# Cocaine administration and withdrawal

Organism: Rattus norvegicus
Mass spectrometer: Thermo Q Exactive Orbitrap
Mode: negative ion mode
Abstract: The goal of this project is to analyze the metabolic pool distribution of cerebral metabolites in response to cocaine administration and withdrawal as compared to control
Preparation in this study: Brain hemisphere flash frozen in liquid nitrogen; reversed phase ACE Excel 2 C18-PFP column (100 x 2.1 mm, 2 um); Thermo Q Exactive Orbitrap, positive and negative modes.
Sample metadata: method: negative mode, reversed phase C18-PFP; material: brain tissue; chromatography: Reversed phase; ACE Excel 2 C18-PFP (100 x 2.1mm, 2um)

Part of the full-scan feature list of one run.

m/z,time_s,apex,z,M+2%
656.3,181,6.2e3,-,-
248.1,181,5.8e3,1,-
846.7,181,5.4e3,-,-
350.1,182,2.1e4,1,-
471.2,182,1.2e4,-,-
338.3,182,9.2e3,-,-
847.1,182,7.2e3,1,-
472.2,182,7.0e3,-,-
962.0,182,6.6e3,-,-
480.9,182,6.4e3,1,-
399.2,182,5.8e3,-,-
253.2,182,1.4e4,-,-
803.2,182,8.2e3,-,-
961.1,182,6.7e3,-,-
465.1,182,6.7e3,-,-
504.3,183,7.7e3,-,-
300.3,183,6.7e3,-,-
314.2,184,1.0e4,-,-
507.4,184,1.0e4,-,-
373.1,184,2.6e4,1,-
241.1,184,1.3e4,-,-
585.3,184,6.2e3,1,-
283.1,185,3.2e4,1,19
970.2,185,2.7e4,-,-
471.2,185,1.5e4,-,-
981.2,185,7.6e3,-,-
395.1,185,6.7e3,1,-
891.1,185,6.3e3,1,-
992.3,185,6.3e3,-,-
639.0,185,6.0e3,1,-
530.9,185,1.2e4,-,-
281.2,185,9.4e3,-,-
442.3,185,7.0e3,-,-
527.2,185,6.0e3,-,-
224.2,186,7.2e3,-,-
439.2,186,5.4e3,-,-
944.7,186,5.4e3,-,-
472.3,187,9.2e3,-,-
804.0,187,1.0e4,-,-
300.1,187,5.8e3,-,-
848.0,187,5.8e3,-,-
795.9,188,8.1e3,1,28
322.2,188,7.9e3,-,-
793.9,188,7.5e3,-,-
526.2,188,5.5e3,-,-
756.0,188,2.2e4,1,23
229.1,188,1.7e4,1,-
225.1,188,1.4e4,-,-
630.8,188,8.5e3,-,-
627.9,188,8.1e3,1,-
470.5,188,7.5e3,-,-
327.9,188,7.4e3,-,-
987.6,188,7.3e3,1,-
414.2,188,7.0e3,-,-
791.9,188,5.9e3,-,-
847.3,188,5.8e3,-,-
857.1,188,5.7e3,1,-
362.1,188,5.5e3,-,-
350.1,188,5.4e3,-,-
511.0,189,3.4e4,1,6
996.7,189,2.4e4,-,-
484.1,189,2.2e4,-,-
775.7,189,1.8e4,1,-
771.9,189,1.2e4,1,-
750.0,189,1.2e4,1,-
527.0,189,1.1e4,-,-
632.6,189,9.8e3,-,-
792.9,189,9.1e3,-,-
883.5,189,7.5e3,-,-
807.7,189,7.3e3,-,-
995.7,189,7.0e3,-,-
991.4,189,6.9e3,-,-
862.7,189,6.8e3,1,-
775.0,189,6.8e3,-,-
994.9,189,6.7e3,-,-
448.4,189,6.1e3,1,-
524.9,189,5.7e3,-,-
443.2,189,5.6e3,-,-
794.9,189,1.2e4,-,-
630.1,189,8.8e3,-,-
642.5,189,7.7e3,-,-
770.0,189,5.7e3,-,-
881.5,189,5.5e3,-,-
325.9,190,7.8e3,-,-
515.2,190,6.3e3,-,-
354.2,190,8.1e3,-,-
485.2,191,6.0e3,-,-
945.7,191,5.9e3,-,-
871.1,192,7.9e3,1,-
431.2,192,7.9e3,-,-
223.1,192,6.5e3,-,-
975.2,193,7.1e3,-,-
739.9,193,7.3e3,-,-
488.2,194,1.3e4,1,25
158.1,194,1.2e4,-,-
988.6,194,1.0e4,-,-
976.7,194,5.4e3,-,-
285.2,194,1.0e4,-,-
987.7,194,5.8e3,-,-
741.6,195,5.5e3,-,-
932.0,195,5.8e3,-,-
403.2,196,1.0e4,1,-
391.2,196,9.9e3,1,-
320.0,196,7.5e3,-,-
970.5,196,8.1e3,-,-
302.2,196,7.4e3,-,-
174.1,196,6.0e3,-,-
801.0,197,2.2e4,1,-
390.2,197,8.2e3,-,-
844.5,197,6.5e3,-,-
958.7,197,5.5e3,-,-
944.4,198,5.7e3,-,-
341.2,198,6.9e3,-,-
322.2,199,9.9e3,-,-
197.0,199,8.5e3,-,-
588.3,199,5.8e3,-,-
216.2,199,5.7e3,-,-
787.2,199,5.7e3,1,-
851.3,199,5.6e3,-,-
981.1,199,5.5e3,-,-
784.4,200,6.6e3,1,-
815.6,200,1.9e4,1,-
476.2,200,1.7e4,1,-
243.2,200,1.5e4,-,-
780.4,200,8.9e3,1,-
240.1,200,7.9e3,-,-
826.8,200,6.6e3,-,-
986.7,201,1.0e4,-,-
218.1,201,5.4e3,-,-
861.9,201,6.7e3,1,-
405.3,202,6.5e3,1,-
359.3,202,6.4e3,-,-
304.2,202,2.9e4,1,11
350.2,202,2.7e4,1,10
867.6,202,1.6e4,1,-
896.1,202,9.5e3,-,-
982.6,202,7.0e3,-,-
326.2,202,6.3e3,1,-
493.3,202,5.7e3,1,-
654.4,202,5.4e3,-,-
796.7,203,1.5e4,1,-
995.8,203,6.4e3,-,-
936.1,203,6.0e3,-,-
372.2,203,5.5e3,-,-
597.4,203,1.1e4,-,-
431.2,204,2.5e4,1,-
292.2,204,1.8e4,1,-
190.0,204,2.6e4,1,-
460.2,204,1.9e4,1,12
322.2,204,1.4e4,-,-
935.2,204,1.4e4,-,-
619.4,204,1.2e4,-,-
605.0,204,6.8e3,1,-
633.4,204,5.6e3,-,-
957.7,204,6.4e3,-,-
605.2,204,5.8e3,1,-
932.6,205,9.2e3,1,-
931.8,205,8.6e3,-,-
488.4,205,6.6e3,-,-
815.2,205,1.1e4,1,-
818.4,206,8.9e3,-,-
324.3,206,1.3e4,-,-
281.2,206,1.2e4,1,-
783.1,206,7.7e3,-,-
201.1,206,5.6e3,-,-
752.3,206,5.5e3,-,-
995.5,207,1.1e4,-,-
619.0,207,7.0e3,-,-
774.1,207,2.2e4,-,-
867.6,207,1.9e4,-,-
948.4,207,6.6e3,-,-
963.3,207,6.0e3,-,-
809.5,207,5.6e3,-,-
824.8,208,3.6e4,1,-
634.5,208,2.4e4,1,-
850.5,208,1.8e4,1,8
947.8,208,1.7e4,-,-
978.9,208,1.7e4,1,-
381.3,208,1.5e4,-,-
906.6,208,1.4e4,-,-
944.1,208,9.1e3,1,-
978.2,208,8.5e3,-,-
917.2,208,6.9e3,1,-
989.5,208,6.5e3,-,-
382.2,208,6.3e3,-,-
923.8,208,6.0e3,1,-
810.5,208,6.0e3,-,-
925.5,208,2.3e4,-,-
597.4,208,2.0e4,-,-
659.8,208,1.2e4,-,-
989.9,208,7.0e3,-,-
312.2,208,7.0e3,-,-
916.4,208,6.3e3,-,-
593.7,208,5.7e3,-,-
129.1,209,7.1e3,-,-
969.4,209,6.6e3,-,-
443.3,209,6.5e3,-,-
961.5,209,5.8e3,-,-
792.1,209,2.1e4,1,-
386.3,209,1.4e4,1,-
